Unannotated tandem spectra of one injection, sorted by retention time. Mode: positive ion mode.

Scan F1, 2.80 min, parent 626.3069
strong (>30%): 623.0316
medium (5-30%): 384.2714 541.0066 622.0252 624.0344
weak (<5%): 478.9902 559.0173

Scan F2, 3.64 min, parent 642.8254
strong (>30%): 302.1345
medium (5-30%): 70.0655 155.0812 205.0800 241.1296 269.1246 284.1234 303.1376 528.2783 629.3296 640.2958
weak (<5%): 127.0854 148.0584 401.1998 612.3043

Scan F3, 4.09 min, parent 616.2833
strong (>30%): 120.0811 157.1326 170.0895 274.1062 455.9846 477.9855 540.0051 555.3635 558.0203
medium (5-30%): 175.1197 189.0864 218.0979 345.1798 415.9721 475.9919

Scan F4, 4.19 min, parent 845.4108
strong (>30%): 183.1492 211.1439 415.2339 845.4090
medium (5-30%): 70.0648 159.0896 184.1525 188.0693 205.0969 212.1457 268.1669 318.1809 355.1981 416.2366 484.2447 546.2745 686.8256 729.8692 743.3644 743.8642 744.3683
weak (<5%): 687.3269

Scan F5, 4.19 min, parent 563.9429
strong (>30%): 183.1493 188.0703
medium (5-30%): 70.0644 84.0827 129.1001 132.0772 146.0589 159.0926 160.0931 184.1522 189.0719 205.0961 211.1447 212.1413 355.1962
weak (<5%): 130.0647 144.0802 206.0981 268.1636 442.2263 484.2513 513.2461

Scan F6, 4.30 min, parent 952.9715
strong (>30%): 333.0620
medium (5-30%): 284.1248 334.0667 428.2091 860.4516 922.4277
weak (<5%): 923.4319 952.9728

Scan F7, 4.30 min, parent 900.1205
strong (>30%): 428.2144
medium (5-30%): 110.0716 129.1012 198.1234 199.1791 204.0816 226.1180 243.1409 274.0899 292.1016 296.1627 314.1353 323.1782 331.1610 333.0644 395.2317 429.2187 526.2697 575.2887 798.9175 799.4089 809.9091

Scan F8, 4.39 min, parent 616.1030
strong (>30%): 183.1517 244.0900 355.1659 415.9716 477.9854 519.3214 540.0058 549.9810 558.0146
medium (5-30%): 393.9642

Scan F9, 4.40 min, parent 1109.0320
strong (>30%): 211.1435 212.1032 415.2338 950.9615 951.4611 1109.0327
medium (5-30%): 86.0955 183.1485 184.1083 309.1523 316.1526 318.1822 413.2010 416.2372 422.2394 527.2427 546.2755 845.4105 845.9126 951.9592 952.4666 1007.4913

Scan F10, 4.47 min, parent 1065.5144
strong (>30%): 183.1479 211.1437 212.1019 300.1934 415.2334 950.9574 951.4641 1065.5048
medium (5-30%): 212.1467 258.1093 284.1259 301.1927 309.1581 318.1860 402.2480 416.2384 422.2433 503.2953 845.4023 951.9581 952.4623 983.5148

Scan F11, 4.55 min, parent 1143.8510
strong (>30%): 300.1915
medium (5-30%): 86.0951 157.1320 183.1483 185.1284 203.1356 211.1435 284.1609 298.2142 301.1946 342.2025 399.2612 401.2354 413.2404 895.9669 930.0099 930.5164 1066.0435 1068.8080 1069.0640 1069.3033 1143.8461

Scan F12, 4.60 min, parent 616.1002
strong (>30%): 86.1002 355.1604 393.9675 413.9805 475.9783 477.9886 540.0009 549.9718 550.3221 558.0240

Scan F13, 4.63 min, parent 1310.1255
strong (>30%): 415.2341 718.3394 1310.1261
medium (5-30%): 183.1483 211.1432 416.2371 534.2211 546.2758 605.2559 606.2581 647.3059 690.3450 700.3283 719.3419 929.4343
weak (<5%): 212.1036 403.1974 419.1945 587.2473 691.3514 1102.5135 1103.0156

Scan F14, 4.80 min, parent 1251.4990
strong (>30%): 296.1963 340.1606 395.2641 409.2437 453.2440 537.3043 638.3484 639.3525 761.7481 1142.1143 1142.6184 1143.1196 1143.6169
medium (5-30%): 169.1326 197.1272 308.1972 391.2339 415.2345 519.2945 583.3239 762.0775 1032.6053

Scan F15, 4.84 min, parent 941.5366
strong (>30%): 136.0747 181.0967 292.1283 421.1722 941.5339
medium (5-30%): 169.1317 197.1282 211.1443 231.1681 258.1102 275.1032 293.1335 422.1747 441.3084 615.8702 617.2932 730.3733 730.9527 731.4531 825.9566 826.4542 882.4952

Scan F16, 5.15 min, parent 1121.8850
strong (>30%): 120.0792 136.0746 169.1330 197.1279 213.1593 231.1705 258.1086 292.1298 310.2130 421.1717 441.3076 730.9536 731.4549 731.9561 743.7449 744.0833 744.4123 830.7977 1008.2156 1008.5453 1008.8777 1094.6700

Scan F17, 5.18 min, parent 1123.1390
strong (>30%): 120.0796 136.0751 169.1327 185.1642 197.1280 213.1591 231.1700 292.1296 310.2130 421.1724 441.3077 615.8723 730.9531 731.4527 743.7479 744.0790 744.4150 830.7980 1008.2093 1008.5466 1008.8784 1094.6718

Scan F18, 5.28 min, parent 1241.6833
strong (>30%): 441.3077 649.3206 649.8259 722.8555 730.9547 731.4540 734.3762 779.3970 807.9084 808.4092 864.4510 864.9530 865.4535 920.9923 921.4958 1094.6689 1131.0753 1131.5748 1132.0768 1151.6938 1152.6985 1241.6843

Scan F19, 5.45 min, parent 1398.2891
strong (>30%): 541.2849 801.4324 914.5172 1398.2904
medium (5-30%): 183.1483 339.2025 342.1838 410.2410 441.3090 470.2430 557.3089 670.3925 688.3510 689.3474 802.4382 898.5394 915.5130 1077.5725 1094.6792 1151.6882 1152.6978 1205.6498

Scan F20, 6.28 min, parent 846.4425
strong (>30%): 119.0843 437.1931
medium (5-30%): 120.0872 135.0793 136.0824 281.1370 415.2122 416.2224 438.2053
weak (<5%): 129.0593 147.0633

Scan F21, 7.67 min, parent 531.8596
strong (>30%): 89.0591 124.0821 133.0842 144.0778 177.1147 333.1877
medium (5-30%): 289.1628 334.1945 399.2571 419.2249

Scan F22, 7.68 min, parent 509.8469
strong (>30%): 89.0589 133.0867 146.0917 177.1118
medium (5-30%): 289.1581 333.1865

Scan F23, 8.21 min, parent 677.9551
strong (>30%): 89.0594 102.0670 133.0848 144.0745 166.0917 177.1120 184.0742 210.1163 677.9642

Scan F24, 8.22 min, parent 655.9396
strong (>30%): 89.0590 124.0803 133.0847 177.1113
medium (5-30%): 144.0785 333.1877

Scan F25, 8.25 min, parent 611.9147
strong (>30%): 89.0603 133.0844 166.0936 177.1115 377.2152
medium (5-30%): 102.0673 144.0769 188.1028 265.1656

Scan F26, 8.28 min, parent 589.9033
strong (>30%): 133.0855 144.0780 177.1101 587.5522

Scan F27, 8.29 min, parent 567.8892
strong (>30%): 89.0607 133.0862 144.0763 177.1129 282.2821 310.3139 311.3095 377.2128
medium (5-30%): 281.2888 309.3303 463.2535

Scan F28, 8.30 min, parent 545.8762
strong (>30%): 89.0575 133.0823 144.0758 166.0907

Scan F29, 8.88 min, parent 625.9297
strong (>30%): 623.0316
medium (5-30%): 540.0084 541.0110 622.0285 624.0320

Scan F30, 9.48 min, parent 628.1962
strong (>30%): 223.0643 225.0433 285.0095 299.0632 355.0703
medium (5-30%): 73.0467 91.0568 167.0564 224.0649 281.0512 286.0119 287.0073 297.0801 300.0622 356.0706 357.0682 359.0270 360.0310 361.0267 371.1023 373.0950 429.0869

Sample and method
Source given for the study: food metagenome
Acquired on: maXis
Study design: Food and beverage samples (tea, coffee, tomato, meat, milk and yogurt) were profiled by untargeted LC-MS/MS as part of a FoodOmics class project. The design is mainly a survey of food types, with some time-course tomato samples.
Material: yogurt
Method: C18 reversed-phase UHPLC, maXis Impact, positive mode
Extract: ethanol
Data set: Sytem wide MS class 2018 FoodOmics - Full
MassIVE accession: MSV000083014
